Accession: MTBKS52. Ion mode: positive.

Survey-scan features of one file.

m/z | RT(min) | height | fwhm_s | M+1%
482.465 | 15.71 | 2.3e1 | 9 | -
406.325 | 15.72 | 5.5e1 | 4 | 30
590.561 | 15.72 | 4.9e1 | 6 | -
158.964 | 15.72 | 3.4e1 | 16 | -
313.279 | 15.72 | 3.2e1 | 5 | -
496.488 | 15.72 | 2.6e1 | 3 | -
506.478 | 15.72 | 2.5e1 | 4 | -
494.814 | 15.72 | 2.3e1 | 4 | -
549.518 | 15.72 | 2.0e1 | 10 | -
102.131 | 15.72 | 1.7e1 | 5 | -
406.331 | 15.73 | 4.9e1 | 9 | 33
554.556 | 15.73 | 3.8e1 | 3 | -
662.665 | 15.73 | 3.1e1 | 14 | -
546.509 | 15.73 | 2.5e1 | 3 | -
100.960 | 15.73 | 1.9e1 | 4 | -
527.545 | 15.73 | 1.8e1 | 5 | -
665.678 | 15.73 | 1.7e1 | 3 | -
471.252 | 15.73 | 1.7e1 | 4 | -
636.640 | 15.74 | 4.4e1 | 11 | -
510.507 | 15.74 | 4.1e1 | 6 | -
577.548 | 15.74 | 2.8e1 | 7 | -
563.550 | 15.74 | 2.2e1 | 2 | -
612.463 | 15.74 | 1.5e1 | 8 | -
365.265 | 15.75 | 3.4e1 | 5 | -
115.965 | 15.75 | 2.9e1 | 12 | -
644.618 | 15.75 | 2.8e1 | 9 | -
537.520 | 15.75 | 2.4e1 | 9 | -
633.605 | 15.75 | 2.0e1 | 5 | -
625.634 | 15.75 | 2.0e1 | 4 | -
621.608 | 15.75 | 1.9e1 | 5 | -
530.370 | 15.75 | 1.7e1 | 7 | -
647.635 | 15.75 | 1.7e1 | 6 | -
513.523 | 15.75 | 1.3e1 | 5 | -
568.579 | 15.75 | 5.4e1 | 17 | 43
562.526 | 15.75 | 5.2e1 | 5 | -
596.605 | 15.75 | 4.5e1 | 12 | -
633.627 | 15.75 | 2.3e1 | 5 | -
692.718 | 15.75 | 1.6e1 | 5 | -
703.684 | 15.75 | 1.5e1 | 3 | -
564.552 | 15.76 | 6.4e1 | 38 | -
223.989 | 15.76 | 4.8e1 | 7 | -
644.609 | 15.76 | 2.5e1 | 5 | -
676.683 | 15.76 | 2.5e1 | 3 | -
572.517 | 15.76 | 2.2e1 | 3 | -
553.553 | 15.77 | 3.5e1 | 7 | -
140.962 | 15.77 | 2.7e1 | 5 | -
258.888 | 15.77 | 2.2e1 | 8 | -
122.966 | 15.77 | 1.8e1 | 7 | -
588.544 | 15.78 | 3.3e1 | 6 | -
520.480 | 15.78 | 2.6e1 | 4 | -
622.628 | 15.79 | 4.7e1 | 10 | -
573.398 | 15.79 | 3.5e1 | 11 | -
628.582 | 15.79 | 3.2e1 | 6 | -
158.966 | 15.79 | 2.7e1 | 9 | -
273.162 | 15.79 | 2.3e1 | 6 | -
496.496 | 15.79 | 2.1e1 | 5 | -
638.657 | 15.80 | 2.5e1 | 4 | -
614.570 | 15.80 | 2.6e1 | 4 | -
427.303 | 15.80 | 2.5e1 | 8 | -
484.490 | 15.80 | 2.2e1 | 8 | -
635.636 | 15.80 | 1.9e1 | 6 | -
215.121 | 15.80 | 1.5e1 | 5 | -
554.563 | 15.81 | 5.6e1 | 5 | -
540.547 | 15.81 | 5.1e1 | 28 | -
536.512 | 15.81 | 4.9e1 | 6 | -
223.992 | 15.81 | 4.9e1 | 26 | -
610.630 | 15.81 | 4.0e1 | 8 | -
593.585 | 15.81 | 3.6e1 | 13 | -
556.558 | 15.81 | 2.9e1 | 3 | -
539.543 | 15.81 | 2.7e1 | 3 | -
603.571 | 15.81 | 2.2e1 | 4 | -
621.435 | 15.81 | 1.8e1 | 6 | -
500.511 | 15.81 | 1.4e1 | 6 | -
552.550 | 15.82 | 6.3e1 | 20 | -
186.979 | 15.82 | 4.5e1 | 4 | -
522.500 | 15.82 | 3.8e1 | 19 | -
534.498 | 15.82 | 3.3e1 | 4 | -
637.638 | 15.82 | 2.6e1 | 10 | -
561.522 | 15.82 | 2.1e1 | 10 | -
1167.664 | 15.82 | 1.4e1 | 5 | -
576.554 | 15.83 | 5.5e1 | 36 | 52
574.531 | 15.83 | 4.2e1 | 21 | -
394.222 | 15.83 | 3.6e1 | 3 | -
565.554 | 15.83 | 3.6e1 | 10 | -
642.594 | 15.83 | 3.5e1 | 16 | -
356.186 | 15.83 | 3.1e1 | 3 | -
598.511 | 15.83 | 2.2e1 | 3 | -
631.596 | 15.83 | 2.1e1 | 3 | -
708.359 | 15.83 | 2.0e1 | 4 | -
492.454 | 15.83 | 1.9e1 | 6 | -
471.254 | 15.83 | 1.9e1 | 5 | -
103.958 | 15.83 | 1.9e1 | 15 | -
470.474 | 15.83 | 1.8e1 | 5 | -
511.515 | 15.83 | 1.5e1 | 5 | -
595.610 | 15.84 | 3.1e1 | 2 | -
515.131 | 15.84 | 1.7e1 | 6 | -
602.570 | 15.85 | 3.9e1 | 8 | -
676.667 | 15.85 | 2.8e1 | 10 | -
537.516 | 15.85 | 2.2e1 | 9 | -
927.241 | 15.85 | 2.2e1 | 3 | -
690.682 | 15.85 | 2.1e1 | 8 | -
523.511 | 15.85 | 1.9e1 | 11 | -
102.089 | 15.85 | 1.5e1 | 5 | -
529.371 | 15.86 | 5.1e1 | 8 | -
379.153 | 15.86 | 2.6e1 | 3 | -
541.550 | 15.86 | 2.5e1 | 12 | -
514.526 | 15.86 | 2.3e1 | 6 | -
625.646 | 15.86 | 1.9e1 | 4 | -
182.189 | 15.86 | 1.8e1 | 11 | -
646.637 | 15.86 | 3.6e1 | 3 | -
520.493 | 15.86 | 2.6e1 | 11 | -
542.575 | 15.86 | 2.1e1 | 10 | -
661.650 | 15.86 | 2.0e1 | 6 | -
443.329 | 15.86 | 1.9e1 | 6 | -
688.667 | 15.86 | 1.9e1 | 4 | -
521.484 | 15.86 | 1.7e1 | 5 | -
582.596 | 15.87 | 4.9e1 | 14 | -
622.617 | 15.87 | 3.5e1 | 4 | -
243.888 | 15.87 | 3.1e1 | 7 | -
142.994 | 15.87 | 2.1e1 | 3 | -
714.695 | 15.87 | 1.5e1 | 3 | -
441.313 | 15.88 | 6.3e1 | 8 | -
538.533 | 15.88 | 5.9e1 | 20 | -
550.540 | 15.88 | 5.5e1 | 6 | -
605.590 | 15.88 | 2.7e1 | 12 | -
530.458 | 15.88 | 1.6e1 | 4 | -
624.640 | 15.89 | 3.6e1 | 10 | -
427.311 | 15.89 | 2.8e1 | 3 | -
658.623 | 15.89 | 2.7e1 | 4 | -
586.541 | 15.89 | 2.6e1 | 5 | -
569.578 | 15.89 | 2.3e1 | 6 | -
589.562 | 15.89 | 1.8e1 | 5 | -
498.501 | 15.90 | 3.5e1 | 19 | -
528.544 | 15.90 | 2.2e1 | 8 | -
229.144 | 15.90 | 2.0e1 | 5 | -
101.505 | 15.90 | 1.8e1 | 6 | -
102.130 | 15.90 | 1.5e1 | 10 | -
622.631 | 15.91 | 4.3e1 | 3 | -
638.648 | 15.91 | 3.1e1 | 6 | -
549.522 | 15.91 | 2.1e1 | 8 | -
672.651 | 15.91 | 1.9e1 | 6 | -
615.562 | 15.91 | 1.8e1 | 5 | -
514.522 | 15.91 | 1.5e1 | 6 | -
694.714 | 15.91 | 1.3e1 | 6 | -
600.549 | 15.91 | 3.0e1 | 13 | -
647.636 | 15.91 | 2.2e1 | 8 | -
533.481 | 15.91 | 1.5e1 | 5 | -
606.597 | 15.92 | 5.8e1 | 21 | -
562.534 | 15.92 | 4.6e1 | 14 | -
596.616 | 15.92 | 4.6e1 | 5 | -
508.480 | 15.92 | 3.9e1 | 13 | -
650.648 | 15.92 | 3.9e1 | 19 | -
588.555 | 15.92 | 3.7e1 | 8 | -
551.534 | 15.92 | 2.6e1 | 10 | -
664.672 | 15.92 | 2.4e1 | 4 | -
486.360 | 15.92 | 2.3e1 | 5 | -
515.349 | 15.92 | 1.7e1 | 7 | -
604.584 | 15.93 | 5.6e1 | 4 | -
338.339 | 15.93 | 2.6e1 | 7 | -
572.515 | 15.93 | 2.6e1 | 10 | -
496.484 | 15.93 | 2.4e1 | 8 | -
527.539 | 15.93 | 2.3e1 | 11 | -
494.826 | 15.93 | 1.4e1 | 3 | -
511.495 | 15.93 | 1.4e1 | 4 | -
536.510 | 15.94 | 4.3e1 | 4 | -
610.628 | 15.94 | 3.7e1 | 4 | -
567.568 | 15.94 | 3.7e1 | 12 | -
534.505 | 15.94 | 3.5e1 | 27 | -
660.646 | 15.94 | 3.2e1 | 7 | -
579.575 | 15.94 | 2.8e1 | 6 | -
380.210 | 15.94 | 2.6e1 | 4 | -
658.612 | 15.94 | 2.2e1 | 4 | -
692.709 | 15.94 | 2.0e1 | 5 | -
514.533 | 15.94 | 1.6e1 | 5 | -
471.246 | 15.94 | 1.4e1 | 5 | -
582.602 | 15.95 | 4.1e1 | 6 | -
572.525 | 15.95 | 2.8e1 | 5 | -
623.633 | 15.95 | 2.5e1 | 9 | -
337.180 | 15.95 | 2.4e1 | 4 | -
406.330 | 15.95 | 2.4e1 | 3 | -
688.666 | 15.95 | 2.4e1 | 4 | -
617.578 | 15.95 | 2.3e1 | 6 | -
686.655 | 15.95 | 2.1e1 | 3 | -
100.013 | 15.95 | 2.0e1 | 9 | -
665.681 | 15.95 | 1.9e1 | 11 | -
621.428 | 15.95 | 1.8e1 | 8 | -
547.506 | 15.95 | 1.6e1 | 3 | -
455.286 | 15.95 | 1.4e1 | 6 | -
618.596 | 15.96 | 5.0e1 | 25 | -
632.612 | 15.96 | 5.0e1 | 21 | -
512.522 | 15.96 | 3.6e1 | 4 | -
591.572 | 15.96 | 2.9e1 | 4 | -
652.678 | 15.96 | 2.8e1 | 3 | -
640.582 | 15.96 | 2.5e1 | 3 | -
586.526 | 15.96 | 2.5e1 | 7 | -
397.291 | 15.97 | 5.1e1 | 8 | -
603.564 | 15.97 | 2.4e1 | 5 | -
637.659 | 15.97 | 2.3e1 | 6 | -
284.913 | 15.97 | 2.2e1 | 5 | -
484.485 | 15.97 | 2.1e1 | 4 | -
558.503 | 15.97 | 1.8e1 | 6 | -
663.668 | 15.97 | 1.6e1 | 3 | -
468.458 | 15.97 | 1.4e1 | 8 | -
140.993 | 15.97 | 4.7e1 | 5 | -
651.657 | 15.97 | 2.1e1 | 7 | -
612.634 | 15.97 | 1.9e1 | 4 | -
453.795 | 15.97 | 1.8e1 | 4 | -
494.818 | 15.97 | 1.5e1 | 3 | -
616.588 | 15.98 | 3.7e1 | 7 | -
661.658 | 15.98 | 1.9e1 | 5 | -
301.144 | 15.98 | 1.6e1 | 5 | -
554.562 | 15.99 | 6.2e1 | 16 | -
634.629 | 15.99 | 5.1e1 | 27 | 52
605.579 | 15.99 | 2.9e1 | 9 | -
658.637 | 15.99 | 2.6e1 | 7 | -
649.648 | 15.99 | 2.4e1 | 3 | -
630.601 | 16.00 | 3.6e1 | 7 | -
644.625 | 16.00 | 3.3e1 | 4 | -
581.588 | 16.00 | 3.3e1 | 12 | -
555.583 | 16.00 | 2.6e1 | 2 | -
690.683 | 16.00 | 2.4e1 | 6 | -
659.642 | 16.00 | 2.0e1 | 9 | -
243.890 | 16.00 | 2.0e1 | 3 | -
622.621 | 16.01 | 4.9e1 | 11 | -
140.966 | 16.01 | 2.4e1 | 5 | -
498.505 | 16.01 | 2.3e1 | 12 | -
532.477 | 16.01 | 2.3e1 | 5 | -
656.623 | 16.01 | 2.1e1 | 8 | -
509.486 | 16.01 | 1.5e1 | 3 | -
576.548 | 16.02 | 6.1e1 | 11 | -
608.611 | 16.02 | 5.5e1 | 38 | -
604.583 | 16.02 | 5.4e1 | 5 | -
536.516 | 16.02 | 4.4e1 | 4 | -
526.531 | 16.02 | 3.3e1 | 15 | -
591.561 | 16.02 | 2.6e1 | 7 | -
589.554 | 16.02 | 2.2e1 | 7 | -
603.573 | 16.02 | 1.9e1 | 4 | -
624.636 | 16.02 | 3.5e1 | 6 | -
574.539 | 16.02 | 3.4e1 | 5 | -
674.657 | 16.02 | 3.1e1 | 22 | -
494.469 | 16.02 | 2.3e1 | 4 | -
443.323 | 16.02 | 1.8e1 | 5 | -
524.517 | 16.03 | 5.1e1 | 26 | -
665.387 | 16.03 | 4.6e1 | 4 | -
636.645 | 16.03 | 4.3e1 | 20 | -
648.639 | 16.03 | 4.0e1 | 11 | -
638.653 | 16.03 | 3.3e1 | 4 | -
226.959 | 16.03 | 2.2e1 | 5 | -
466.425 | 16.03 | 1.8e1 | 4 | -
599.417 | 16.04 | 5.4e1 | 2 | -
610.625 | 16.04 | 4.1e1 | 26 | -
649.658 | 16.04 | 2.0e1 | 3 | -
611.638 | 16.04 | 1.8e1 | 3 | -
698.683 | 16.04 | 1.7e1 | 5 | -
500.518 | 16.04 | 1.6e1 | 5 | -
691.695 | 16.04 | 1.4e1 | 8 | -
142.958 | 16.04 | 1.3e1 | 7 | -
512.514 | 16.05 | 3.4e1 | 4 | -
565.553 | 16.05 | 3.2e1 | 4 | -
595.608 | 16.05 | 2.8e1 | 7 | -
623.620 | 16.05 | 2.6e1 | 8 | -
532.486 | 16.05 | 2.0e1 | 3 | -
670.621 | 16.05 | 1.7e1 | 3 | -
413.273 | 16.06 | 4.8e1 | 17 | -
582.590 | 16.06 | 4.7e1 | 8 | -
686.662 | 16.06 | 2.8e1 | 6 | -
609.612 | 16.06 | 2.7e1 | 15 | -
496.489 | 16.06 | 2.6e1 | 16 | -
518.463 | 16.06 | 2.1e1 | 9 | -
182.192 | 16.06 | 2.1e1 | 8 | -
243.884 | 16.06 | 2.0e1 | 3 | -
642.601 | 16.07 | 3.9e1 | 6 | 41
600.539 | 16.07 | 2.4e1 | 5 | -
333.295 | 16.07 | 1.9e1 | 4 | -
719.529 | 16.07 | 1.7e1 | 3 | -
406.337 | 16.07 | 1.6e1 | 8 | -
140.960 | 16.07 | 1.4e1 | 3 | -
458.465 | 16.07 | 1.4e1 | 6 | -
310.733 | 16.08 | 6.4e1 | 3 | -
184.987 | 16.08 | 5.9e1 | 24 | -
275.276 | 16.08 | 5.7e1 | 4 | 30
203.129 | 16.08 | 2.5e1 | 4 | -
647.629 | 16.08 | 2.3e1 | 15 | -
597.622 | 16.08 | 2.2e1 | 4 | -
678.687 | 16.08 | 1.7e1 | 3 | -
311.575 | 16.08 | 5.1e1 | 4 | -
311.730 | 16.08 | 4.4e1 | 3 | -
200.168 | 16.08 | 4.4e1 | 4 | -
642.588 | 16.08 | 3.7e1 | 8 | -
650.653 | 16.08 | 3.4e1 | 12 | -
256.153 | 16.08 | 2.8e1 | 3 | -
702.689 | 16.08 | 2.3e1 | 10 | -
623.629 | 16.08 | 2.0e1 | 5 | -
662.660 | 16.09 | 3.4e1 | 15 | -
644.617 | 16.09 | 3.0e1 | 5 | -
404.349 | 16.09 | 1.9e1 | 3 | -
265.965 | 16.09 | 1.7e1 | 4 | -
626.585 | 16.09 | 1.7e1 | 4 | -
547.505 | 16.09 | 1.5e1 | 10 | -
660.648 | 16.10 | 3.0e1 | 7 | -
583.608 | 16.10 | 2.4e1 | 3 | -
591.572 | 16.10 | 2.4e1 | 5 | -
686.656 | 16.10 | 2.2e1 | 4 | -
186.147 | 16.10 | 2.2e1 | 5 | -
570.597 | 16.10 | 1.8e1 | 9 | -
542.558 | 16.10 | 1.8e1 | 4 | -
587.521 | 16.10 | 1.6e1 | 4 | -
550.532 | 16.11 | 5.5e1 | 36 | -
145.956 | 16.11 | 3.0e1 | 17 | -
664.680 | 16.11 | 3.0e1 | 13 | -
688.671 | 16.11 | 2.4e1 | 14 | -
427.300 | 16.11 | 2.3e1 | 6 | -
666.707 | 16.11 | 1.9e1 | 5 | -
523.496 | 16.11 | 1.5e1 | 6 | -
540.549 | 16.12 | 3.8e1 | 21 | -
579.572 | 16.12 | 2.9e1 | 4 | -
645.617 | 16.12 | 2.1e1 | 5 | -
661.643 | 16.12 | 2.1e1 | 7 | -
509.491 | 16.12 | 1.6e1 | 7 | -
618.596 | 16.13 | 5.5e1 | 11 | -
604.579 | 16.13 | 5.3e1 | 6 | -
646.627 | 16.13 | 4.4e1 | 40 | -
146.981 | 16.13 | 3.5e1 | 28 | -
560.514 | 16.13 | 2.7e1 | 6 | -
492.453 | 16.13 | 1.4e1 | 8 | -
610.617 | 16.13 | 4.7e1 | 4 | -
588.549 | 16.13 | 3.9e1 | 13 | 57
631.605 | 16.13 | 2.1e1 | 16 | -
532.494 | 16.13 | 1.9e1 | 5 | -
129.988 | 16.13 | 1.7e1 | 8 | -
576.546 | 16.14 | 6.0e1 | 8 | -
567.565 | 16.14 | 3.1e1 | 9 | -
609.619 | 16.14 | 3.1e1 | 15 | -
658.634 | 16.14 | 3.0e1 | 2 | -
628.584 | 16.14 | 2.5e1 | 7 | -
539.544 | 16.14 | 2.2e1 | 3 | -
692.689 | 16.14 | 2.0e1 | 4 | -
482.466 | 16.14 | 1.8e1 | 3 | -
715.198 | 16.14 | 1.6e1 | 4 | -
500.525 | 16.14 | 1.4e1 | 6 | -
582.598 | 16.15 | 5.0e1 | 11 | -
140.996 | 16.15 | 3.9e1 | 17 | -
498.497 | 16.15 | 2.2e1 | 5 | -
639.653 | 16.15 | 2.2e1 | 6 | -
648.649 | 16.16 | 4.5e1 | 10 | -
632.615 | 16.16 | 4.3e1 | 6 | -
537.520 | 16.16 | 2.1e1 | 6 | -
542.570 | 16.16 | 2.0e1 | 3 | -
163.994 | 16.16 | 1.9e1 | 3 | -
656.612 | 16.16 | 1.9e1 | 4 | -
608.613 | 16.17 | 5.6e1 | 20 | -
562.538 | 16.17 | 4.9e1 | 5 | -
574.533 | 16.17 | 3.4e1 | 8 | -
674.670 | 16.17 | 2.8e1 | 4 | -
617.593 | 16.17 | 2.4e1 | 7 | -
427.308 | 16.17 | 2.3e1 | 3 | -
494.462 | 16.17 | 2.1e1 | 3 | -
549.512 | 16.17 | 1.8e1 | 5 | -
594.596 | 16.18 | 6.3e1 | 42 | 42
606.598 | 16.18 | 6.1e1 | 28 | -
596.609 | 16.18 | 4.7e1 | 19 | -
624.646 | 16.18 | 3.5e1 | 13 | -
241.889 | 16.18 | 2.7e1 | 8 | -
243.882 | 16.18 | 2.2e1 | 8 | -
691.703 | 16.18 | 1.5e1 | 4 | -
504.466 | 16.18 | 1.4e1 | 3 | -
598.626 | 16.18 | 1.4e1 | 7 | -
660.637 | 16.19 | 3.1e1 | 3 | -
702.694 | 16.19 | 2.1e1 | 4 | -
521.488 | 16.19 | 1.6e1 | 7 | -
646.633 | 16.19 | 4.5e1 | 4 | -
512.522 | 16.19 | 2.9e1 | 16 | -
614.555 | 16.19 | 2.9e1 | 3 | -
663.677 | 16.19 | 2.8e1 | 4 | -
520.493 | 16.19 | 2.7e1 | 10 | -
504.466 | 16.19 | 1.4e1 | 3 | -
646.617 | 16.20 | 3.4e1 | 6 | -
614.567 | 16.20 | 3.1e1 | 10 | -
457.327 | 16.20 | 2.2e1 | 4 | -
555.571 | 16.20 | 2.1e1 | 5 | -
631.593 | 16.20 | 1.7e1 | 5 | -
718.716 | 16.20 | 1.6e1 | 4 | -
217.101 | 16.20 | 1.5e1 | 4 | -
142.964 | 16.20 | 1.4e1 | 5 | -
581.583 | 16.21 | 3.0e1 | 8 | -
273.169 | 16.21 | 2.4e1 | 6 | -
186.987 | 16.21 | 2.2e1 | 5 | -
102.129 | 16.21 | 2.2e1 | 22 | -
625.645 | 16.21 | 1.8e1 | 7 | -
578.565 | 16.22 | 6.1e1 | 48 | -
436.255 | 16.22 | 4.6e1 | 4 | -
616.575 | 16.22 | 3.5e1 | 9 | -
526.542 | 16.22 | 3.3e1 | 6 | -
229.142 | 16.22 | 3.0e1 | 14 | -
671.647 | 16.22 | 2.9e1 | 3 | -
252.229 | 16.22 | 2.8e1 | 2 | -
397.295 | 16.22 | 2.5e1 | 8 | -
577.554 | 16.22 | 2.2e1 | 7 | -
266.250 | 16.22 | 2.2e1 | 3 | -
684.639 | 16.22 | 2.0e1 | 6 | 45
